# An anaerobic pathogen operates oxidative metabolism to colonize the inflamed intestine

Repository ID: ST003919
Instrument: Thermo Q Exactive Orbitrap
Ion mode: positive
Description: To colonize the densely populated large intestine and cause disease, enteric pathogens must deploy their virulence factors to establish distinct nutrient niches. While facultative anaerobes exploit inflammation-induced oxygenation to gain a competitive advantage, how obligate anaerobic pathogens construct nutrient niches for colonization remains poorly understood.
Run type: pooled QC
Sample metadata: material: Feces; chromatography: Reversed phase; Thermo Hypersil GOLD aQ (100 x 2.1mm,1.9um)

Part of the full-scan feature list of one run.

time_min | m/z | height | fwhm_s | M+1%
26.92 | 89.507 | 4.3e5 | 5 | -
26.93 | 110.020 | 4.0e5 | 2 | -
26.93 | 134.081 | 6.8e5 | 2 | -
26.94 | 90.526 | 6.1e5 | 3 | -
26.94 | 141.959 | 1.4e6 | 2 | -
26.94 | 82.538 | 3.2e5 | 14 | -
26.95 | 141.959 | 1.4e6 | 1 | 4
26.96 | 90.526 | 5.8e5 | 1 | -
26.96 | 125.986 | 4.4e5 | 19 | -
26.96 | 113.964 | 1.4e6 | 3 | -
26.96 | 141.959 | 1.5e6 | 1 | 4
26.96 | 158.961 | 1.4e6 | 26 | -
26.96 | 130.966 | 4.1e5 | 3 | -
26.96 | 110.020 | 3.6e5 | 1 | -
26.98 | 90.526 | 5.5e5 | 2 | -
26.99 | 141.959 | 1.3e6 | 1 | -
26.99 | 130.966 | 3.8e5 | 2 | -
27.00 | 85.085 | 3.4e5 | 1 | -
27.02 | 90.526 | 6.3e5 | 2 | -
27.02 | 158.003 | 4.7e5 | 10 | -
27.03 | 141.959 | 1.4e6 | 2 | -
27.03 | 89.507 | 4.4e5 | 6 | -
27.03 | 130.966 | 3.8e5 | 4 | -
27.04 | 89.507 | 4.0e5 | 5 | -
27.04 | 141.959 | 1.7e6 | 1 | -
27.04 | 113.964 | 1.6e6 | 9 | -
27.04 | 85.085 | 3.6e5 | 2 | -
27.05 | 110.020 | 3.2e5 | 2 | -
27.08 | 141.959 | 1.4e6 | 1 | -
27.09 | 90.526 | 6.6e5 | 5 | -
27.09 | 83.061 | 5.3e5 | 11 | -
27.09 | 85.085 | 4.0e5 | 3 | -
27.09 | 130.966 | 3.5e5 | 1 | 4
27.10 | 141.959 | 1.4e6 | 1 | -
27.12 | 130.966 | 3.5e5 | 2 | -
27.13 | 90.526 | 5.9e5 | 1 | -
27.14 | 85.085 | 4.0e5 | 2 | 4
27.14 | 99.055 | 5.4e5 | 1 | -
27.14 | 118.086 | 2.7e6 | 1 | -
27.15 | 90.526 | 6.4e5 | 2 | -
27.15 | 76.039 | 3.6e5 | 23 | -
27.15 | 130.966 | 3.5e5 | 1 | -
27.15 | 158.003 | 4.6e5 | 6 | -
27.16 | 83.061 | 5.0e5 | 4 | -
27.17 | 141.959 | 1.5e6 | 4 | -
27.17 | 90.526 | 6.6e5 | 1 | -
27.18 | 89.507 | 3.7e5 | 1 | -
27.18 | 141.959 | 1.9e6 | 1 | -
27.18 | 113.964 | 1.9e6 | 10 | -
27.18 | 130.966 | 4.0e5 | 2 | -
27.18 | 134.081 | 7.2e5 | 15 | -
27.18 | 90.526 | 6.7e5 | 1 | -
27.20 | 106.086 | 8.1e5 | 36 | -
27.21 | 139.982 | 6.0e5 | 29 | -
27.21 | 141.959 | 1.3e6 | 1 | -
27.21 | 162.998 | 6.8e5 | 7 | -
27.21 | 90.526 | 6.5e5 | 4 | -
27.21 | 83.061 | 4.7e5 | 2 | -
27.21 | 82.538 | 3.4e5 | 8 | -
27.21 | 130.966 | 3.3e5 | 1 | -
27.23 | 76.039 | 3.7e5 | 5 | -
27.24 | 130.966 | 3.5e5 | 1 | -
27.24 | 141.959 | 1.5e6 | 2 | -
27.24 | 134.081 | 7.7e5 | 3 | -
27.25 | 141.959 | 1.5e6 | 1 | -
27.26 | 99.055 | 5.4e5 | 3 | -
27.27 | 83.061 | 5.1e5 | 3 | -
27.27 | 130.966 | 3.5e5 | 3 | -
27.27 | 141.959 | 1.5e6 | 1 | -
27.28 | 90.526 | 6.0e5 | 1 | -
27.28 | 76.039 | 3.7e5 | 4 | -
27.29 | 141.959 | 1.8e6 | 1 | 3
27.30 | 162.998 | 6.9e5 | 18 | -
27.30 | 134.081 | 7.2e5 | 2 | -
27.30 | 130.966 | 3.1e5 | 1 | -
27.31 | 83.061 | 5.2e5 | 4 | -
27.32 | 90.526 | 6.5e5 | 4 | -
27.32 | 130.966 | 3.5e5 | 3 | -
27.32 | 134.081 | 7.4e5 | 3 | -
27.34 | 141.959 | 1.3e6 | 1 | -
27.36 | 141.959 | 1.3e6 | 1 | -
27.36 | 139.982 | 5.5e5 | 8 | -
27.36 | 158.961 | 1.2e6 | 2 | -
27.36 | 134.081 | 7.3e5 | 1 | -
27.37 | 113.964 | 1.3e6 | 2 | -
27.37 | 130.966 | 3.1e5 | 1 | 3
27.37 | 141.959 | 1.3e6 | 1 | -
27.37 | 83.061 | 4.9e5 | 1 | -
27.38 | 90.526 | 6.5e5 | 2 | -
27.39 | 99.056 | 5.0e5 | 1 | -
27.39 | 76.039 | 4.2e5 | 16 | -
27.39 | 141.959 | 1.4e6 | 1 | -
27.40 | 134.081 | 7.8e5 | 3 | -
27.40 | 82.538 | 3.5e5 | 13 | -
27.40 | 130.966 | 3.4e5 | 2 | -
27.40 | 141.959 | 1.5e6 | 1 | 4
27.40 | 158.003 | 4.3e5 | 12 | -
27.40 | 89.507 | 4.1e5 | 11 | -
27.42 | 85.085 | 5.1e5 | 2 | -
27.42 | 90.526 | 6.4e5 | 3 | -
27.42 | 99.055 | 5.7e5 | 8 | -
27.43 | 141.959 | 1.6e6 | 1 | 3
27.44 | 82.538 | 3.3e5 | 1 | -
27.45 | 134.081 | 7.7e5 | 5 | -
27.46 | 90.526 | 6.4e5 | 1 | -
27.47 | 139.982 | 5.3e5 | 4 | -
27.48 | 89.507 | 4.1e5 | 3 | -
27.49 | 141.959 | 1.3e6 | 1 | -
27.49 | 158.961 | 1.1e6 | 5 | -
27.49 | 90.526 | 6.3e5 | 2 | -
27.49 | 82.538 | 3.6e5 | 7 | -
27.49 | 141.959 | 1.4e6 | 1 | -
27.51 | 90.526 | 6.4e5 | 1 | -
27.53 | 134.081 | 7.6e5 | 2 | -
27.54 | 141.959 | 1.4e6 | 2 | -
27.54 | 139.982 | 5.2e5 | 2 | -
27.55 | 90.526 | 6.2e5 | 2 | -
27.55 | 85.085 | 6.1e5 | 8 | -
27.55 | 162.998 | 5.9e5 | 1 | -
27.55 | 83.061 | 5.5e5 | 5 | -
27.56 | 141.959 | 1.4e6 | 2 | -
27.56 | 99.055 | 5.2e5 | 1 | -
27.57 | 99.056 | 4.8e5 | 1 | -
27.58 | 85.085 | 5.9e5 | 1 | -
27.58 | 83.061 | 4.7e5 | 3 | -
27.58 | 162.998 | 6.0e5 | 2 | -
27.58 | 141.959 | 1.4e6 | 1 | -
27.59 | 82.538 | 3.6e5 | 2 | -
27.59 | 90.526 | 6.2e5 | 2 | -
27.59 | 85.085 | 5.9e5 | 1 | -
27.60 | 89.507 | 3.7e5 | 1 | -
27.60 | 141.959 | 1.8e6 | 1 | -
27.60 | 113.964 | 1.7e6 | 9 | -
27.60 | 158.961 | 1.1e6 | 5 | -
27.60 | 130.966 | 3.4e5 | 3 | -
27.61 | 162.998 | 6.4e5 | 6 | -
27.61 | 82.538 | 3.5e5 | 10 | -
27.61 | 89.507 | 4.0e5 | 4 | -
27.62 | 90.526 | 5.8e5 | 1 | -
27.62 | 85.085 | 6.1e5 | 1 | -
27.63 | 90.526 | 7.0e5 | 1 | -
27.63 | 134.081 | 7.8e5 | 8 | -
27.63 | 83.061 | 4.9e5 | 2 | -
27.63 | 76.039 | 4.1e5 | 4 | -
27.64 | 141.959 | 1.5e6 | 1 | -
27.65 | 113.964 | 1.3e6 | 1 | -
27.65 | 141.959 | 1.4e6 | 1 | 3
27.65 | 139.982 | 5.5e5 | 20 | -
27.65 | 158.961 | 1.1e6 | 9 | -
27.65 | 99.055 | 5.4e5 | 6 | -
27.66 | 90.526 | 6.4e5 | 2 | -
27.67 | 113.964 | 1.4e6 | 2 | -
27.67 | 141.959 | 1.6e6 | 1 | -
27.67 | 125.986 | 4.4e5 | 53 | -
27.67 | 83.061 | 5.6e5 | 2 | -
27.70 | 134.081 | 8.0e5 | 2 | -
27.70 | 76.039 | 4.0e5 | 3 | 3
27.71 | 99.055 | 5.6e5 | 2 | -
27.71 | 90.526 | 6.9e5 | 1 | -
27.71 | 141.959 | 1.4e6 | 2 | -
27.71 | 162.998 | 6.0e5 | 6 | -
27.73 | 141.959 | 1.5e6 | 1 | -
27.73 | 90.526 | 6.2e5 | 1 | -
27.74 | 83.061 | 5.0e5 | 3 | -
27.75 | 141.959 | 1.4e6 | 2 | -
27.75 | 89.507 | 4.4e5 | 8 | -
27.76 | 134.081 | 7.9e5 | 4 | -
27.76 | 90.526 | 6.8e5 | 2 | -
27.76 | 99.055 | 5.7e5 | 5 | -
27.76 | 83.061 | 5.3e5 | 1 | -
27.77 | 82.538 | 3.4e5 | 2 | -
27.79 | 141.959 | 1.5e6 | 1 | -
27.80 | 90.526 | 6.2e5 | 1 | -
27.80 | 141.959 | 1.5e6 | 1 | -
27.81 | 90.526 | 6.7e5 | 1 | -
27.83 | 85.085 | 8.4e5 | 1 | -
27.83 | 90.526 | 6.1e5 | 1 | -
27.83 | 99.055 | 5.3e5 | 1 | -
27.83 | 141.959 | 1.5e6 | 2 | 4
27.83 | 134.081 | 7.9e5 | 5 | -
27.84 | 162.998 | 5.6e5 | 6 | -
27.84 | 82.538 | 3.6e5 | 4 | -
27.85 | 90.526 | 6.6e5 | 1 | -
27.85 | 141.959 | 1.6e6 | 3 | -
27.85 | 113.964 | 1.4e6 | 6 | -
27.85 | 158.961 | 1.1e6 | 6 | -
27.85 | 90.526 | 6.5e5 | 1 | -
27.86 | 99.055 | 5.3e5 | 4 | -
27.88 | 76.039 | 4.0e5 | 9 | -
27.88 | 134.081 | 7.8e5 | 1 | -
27.88 | 83.061 | 5.0e5 | 4 | -
27.90 | 90.526 | 6.7e5 | 3 | -
27.90 | 113.964 | 1.4e6 | 1 | -
27.91 | 134.081 | 7.8e5 | 2 | -
27.92 | 158.961 | 8.9e5 | 5 | -
27.92 | 89.507 | 5.1e5 | 4 | -
27.93 | 113.964 | 1.3e6 | 1 | -
27.93 | 90.526 | 7.0e5 | 3 | -
27.93 | 99.055 | 5.5e5 | 2 | -
27.93 | 162.998 | 5.7e5 | 9 | -
27.93 | 139.982 | 4.7e5 | 9 | -
27.94 | 141.959 | 1.5e6 | 3 | -
27.94 | 141.959 | 1.5e6 | 1 | -
27.94 | 134.081 | 7.6e5 | 1 | -
27.96 | 141.959 | 1.5e6 | 2 | -
27.96 | 134.081 | 7.7e5 | 1 | -
27.96 | 89.507 | 5.2e5 | 3 | -
27.96 | 158.003 | 4.5e5 | 34 | -
27.97 | 76.039 | 3.9e5 | 5 | -
27.97 | 113.964 | 1.4e6 | 3 | -
27.98 | 134.081 | 7.5e5 | 1 | -
27.98 | 82.538 | 3.5e5 | 10 | -
27.99 | 90.526 | 7.0e5 | 1 | -
27.99 | 99.055 | 5.4e5 | 1 | -
27.99 | 83.061 | 4.9e5 | 4 | -
27.99 | 158.961 | 9.8e5 | 3 | -
27.99 | 89.507 | 4.3e5 | 1 | -
27.99 | 99.055 | 5.6e5 | 2 | -
28.00 | 90.526 | 6.6e5 | 1 | -
28.00 | 83.061 | 5.0e5 | 3 | 7
28.02 | 141.959 | 1.5e6 | 2 | 4
28.03 | 90.526 | 7.0e5 | 1 | -
28.03 | 99.055 | 5.1e5 | 2 | -
28.03 | 82.538 | 3.6e5 | 8 | -
28.04 | 89.507 | 5.6e5 | 3 | -
28.04 | 134.081 | 7.4e5 | 1 | -
28.05 | 90.526 | 7.2e5 | 2 | -
28.05 | 83.061 | 4.1e5 | 1 | -
28.06 | 141.959 | 1.5e6 | 2 | -
28.07 | 158.003 | 4.4e5 | 120 | -
28.07 | 90.526 | 7.1e5 | 1 | -
28.07 | 99.055 | 5.4e5 | 1 | -
28.07 | 134.081 | 8.1e5 | 3 | -
28.07 | 89.507 | 4.1e5 | 1 | -
28.08 | 83.061 | 4.7e5 | 3 | 8
28.08 | 76.039 | 4.1e5 | 5 | -
28.08 | 90.526 | 7.0e5 | 1 | -
28.08 | 99.055 | 5.3e5 | 1 | -
28.09 | 89.507 | 5.3e5 | 2 | -
28.10 | 90.526 | 7.4e5 | 1 | -
28.10 | 113.964 | 1.4e6 | 4 | -
28.10 | 99.055 | 5.4e5 | 1 | -
28.10 | 162.998 | 5.2e5 | 8 | -
28.11 | 141.959 | 1.6e6 | 3 | -
28.11 | 113.964 | 1.5e6 | 3 | -
28.11 | 158.961 | 9.4e5 | 32 | -
28.12 | 99.055 | 5.4e5 | 3 | -
28.12 | 139.982 | 4.8e5 | 5 | -
28.12 | 83.061 | 4.4e5 | 1 | -
28.13 | 134.081 | 8.1e5 | 4 | -
28.14 | 141.959 | 1.6e6 | 1 | -
28.14 | 90.526 | 7.1e5 | 2 | -
28.14 | 139.982 | 4.5e5 | 14 | -
28.16 | 141.959 | 1.5e6 | 1 | -
28.16 | 82.538 | 3.6e5 | 1 | -
28.16 | 257.247 | 3.2e5 | 1 | 16
28.17 | 99.055 | 5.5e5 | 2 | -
28.18 | 134.081 | 7.9e5 | 1 | -
28.18 | 141.959 | 1.5e6 | 1 | -
28.19 | 83.061 | 5.0e5 | 2 | -
28.19 | 141.959 | 1.5e6 | 3 | -
28.20 | 83.061 | 4.5e5 | 1 | -
28.21 | 134.081 | 7.9e5 | 2 | -
28.21 | 99.055 | 5.7e5 | 3 | -
28.21 | 76.039 | 4.3e5 | 15 | 3
28.21 | 82.538 | 3.5e5 | 1 | -
28.22 | 82.538 | 3.6e5 | 2 | -
28.23 | 90.526 | 7.1e5 | 1 | -
28.23 | 83.061 | 4.7e5 | 2 | 9
28.24 | 141.959 | 1.6e6 | 1 | -
28.24 | 125.986 | 4.4e5 | 16 | -
28.24 | 134.081 | 8.1e5 | 4 | -
28.25 | 106.086 | 9.1e5 | 60 | -
28.25 | 83.061 | 5.3e5 | 2 | -
28.25 | 162.998 | 5.1e5 | 5 | -
28.25 | 113.964 | 1.4e6 | 12 | -
28.26 | 82.538 | 3.6e5 | 1 | -
28.28 | 141.959 | 1.5e6 | 2 | -
28.28 | 82.538 | 3.6e5 | 1 | -
28.29 | 90.526 | 6.9e5 | 2 | -
28.29 | 99.055 | 5.5e5 | 7 | -
28.29 | 83.061 | 5.2e5 | 5 | 7
28.29 | 89.507 | 5.8e5 | 4 | -
28.31 | 134.081 | 8.2e5 | 2 | -
28.31 | 89.507 | 5.6e5 | 1 | -
28.31 | 82.538 | 3.2e5 | 1 | -
28.32 | 141.959 | 1.6e6 | 2 | -
28.32 | 90.526 | 7.2e5 | 2 | -
28.32 | 162.998 | 4.8e5 | 6 | -
28.33 | 82.538 | 3.2e5 | 1 | -
28.34 | 134.081 | 8.4e5 | 1 | -
28.34 | 141.959 | 1.6e6 | 1 | -
28.35 | 90.526 | 6.8e5 | 1 | -
28.35 | 141.959 | 1.5e6 | 1 | 5
28.35 | 113.964 | 1.4e6 | 1 | -
28.36 | 285.279 | 3.8e5 | 1 | 19
28.36 | 90.526 | 7.1e5 | 1 | -
28.37 | 134.081 | 8.3e5 | 1 | -
28.38 | 141.959 | 1.5e6 | 1 | -
28.39 | 90.526 | 7.3e5 | 1 | -
28.39 | 83.061 | 5.1e5 | 4 | -
28.39 | 139.982 | 4.1e5 | 3 | -
28.40 | 89.507 | 5.8e5 | 4 | -
28.40 | 141.959 | 1.5e6 | 1 | -
28.40 | 113.964 | 1.4e6 | 4 | -
28.40 | 134.081 | 8.0e5 | 2 | -
28.41 | 90.526 | 6.8e5 | 1 | -
28.41 | 99.055 | 5.4e5 | 2 | -
28.42 | 106.086 | 9.2e5 | 12 | -
28.42 | 90.526 | 7.1e5 | 1 | -
28.42 | 162.998 | 5.1e5 | 6 | -
28.43 | 125.986 | 4.4e5 | 4 | -
28.44 | 76.039 | 4.4e5 | 8 | -
28.44 | 82.538 | 3.7e5 | 6 | -
28.44 | 82.538 | 3.2e5 | 1 | -
28.45 | 141.959 | 1.6e6 | 1 | -
28.46 | 89.507 | 4.6e5 | 2 | -
28.46 | 113.964 | 1.4e6 | 1 | -
28.46 | 134.081 | 8.3e5 | 5 | -
28.46 | 99.055 | 5.1e5 | 4 | -
28.47 | 90.526 | 7.3e5 | 3 | -
28.47 | 83.061 | 5.1e5 | 3 | -
28.47 | 82.538 | 3.5e5 | 2 | -
28.48 | 139.982 | 4.6e5 | 3 | -
28.48 | 141.959 | 1.5e6 | 1 | -
28.49 | 89.507 | 4.3e5 | 1 | -
28.50 | 106.086 | 8.8e5 | 3 | -
28.51 | 83.061 | 4.7e5 | 2 | -
28.51 | 162.998 | 4.9e5 | 3 | -
28.51 | 125.986 | 4.4e5 | 3 | -
28.51 | 141.959 | 1.6e6 | 2 | -
28.51 | 90.526 | 6.9e5 | 2 | -
28.51 | 76.039 | 4.1e5 | 3 | -
28.52 | 134.081 | 7.8e5 | 2 | -
28.52 | 99.055 | 5.1e5 | 5 | -
28.52 | 82.538 | 3.7e5 | 1 | -
28.53 | 285.279 | 4.4e5 | 1 | 18
28.53 | 257.247 | 4.1e5 | 1 | 16
28.54 | 141.959 | 1.6e6 | 2 | -
28.54 | 90.526 | 7.7e5 | 1 | -
28.54 | 89.507 | 6.4e5 | 1 | -
28.54 | 162.998 | 5.0e5 | 11 | -
28.54 | 125.986 | 4.3e5 | 1 | -
28.55 | 113.964 | 1.4e6 | 6 | -
28.55 | 89.507 | 6.0e5 | 1 | -
28.55 | 82.538 | 3.5e5 | 2 | -
28.56 | 257.247 | 3.2e5 | 1 | 19
28.56 | 134.081 | 7.7e5 | 1 | 7
28.56 | 99.055 | 5.0e5 | 1 | -
28.56 | 82.538 | 3.4e5 | 1 | -
28.57 | 76.039 | 4.0e5 | 4 | -
28.57 | 134.081 | 7.6e5 | 1 | -
28.58 | 106.086 | 7.7e5 | 1 | -
28.58 | 134.081 | 8.2e5 | 1 | -
28.58 | 99.055 | 5.2e5 | 2 | -
28.59 | 89.507 | 6.6e5 | 2 | -
28.60 | 82.538 | 3.6e5 | 3 | -
28.60 | 90.526 | 7.5e5 | 2 | -
28.60 | 83.061 | 4.9e5 | 3 | -
28.61 | 141.959 | 1.6e6 | 3 | -
28.61 | 106.086 | 9.2e5 | 2 | -
28.61 | 134.081 | 8.3e5 | 6 | -
28.61 | 125.986 | 4.4e5 | 7 | -
28.61 | 89.507 | 5.4e5 | 1 | -
28.63 | 99.055 | 5.0e5 | 4 | -
28.63 | 141.959 | 1.6e6 | 1 | -
28.63 | 89.507 | 6.1e5 | 4 | -
28.63 | 76.039 | 4.6e5 | 6 | -
28.64 | 90.526 | 6.9e5 | 1 | -
28.65 | 83.061 | 4.7e5 | 2 | -
28.65 | 139.982 | 4.3e5 | 7 | -
28.66 | 113.964 | 1.4e6 | 6 | -
28.66 | 106.086 | 7.8e5 | 1 | -
28.66 | 141.959 | 1.5e6 | 2 | -
28.67 | 82.538 | 4.1e5 | 2 | -
28.67 | 99.055 | 4.9e5 | 0 | -
28.68 | 141.959 | 1.5e6 | 1 | 3
28.68 | 90.526 | 7.2e5 | 2 | -
28.68 | 99.055 | 5.1e5 | 1 | -
28.69 | 82.538 | 3.6e5 | 1 | -
28.69 | 141.959 | 1.6e6 | 2 | -
28.69 | 125.986 | 4.5e5 | 7 | -
28.70 | 83.061 | 5.0e5 | 6 | -
28.71 | 134.081 | 8.0e5 | 2 | -
28.72 | 90.526 | 6.8e5 | 1 | -
28.72 | 82.538 | 3.7e5 | 1 | -
28.73 | 158.961 | 9.1e5 | 61 | -
28.74 | 82.538 | 3.4e5 | 1 | -
28.74 | 141.959 | 1.6e6 | 1 | -
28.74 | 90.526 | 7.4e5 | 3 | -
28.74 | 162.998 | 4.8e5 | 6 | -
28.75 | 99.055 | 5.1e5 | 3 | -
28.75 | 89.507 | 5.9e5 | 4 | -
28.76 | 85.085 | 1.5e6 | 16 | -
28.76 | 82.538 | 3.4e5 | 1 | -
28.76 | 99.055 | 5.3e5 | 1 | -
28.79 | 82.538 | 4.2e5 | 3 | -
28.79 | 83.061 | 4.9e5 | 2 | -
28.80 | 141.959 | 1.6e6 | 4 | -
28.80 | 99.055 | 5.2e5 | 2 | -
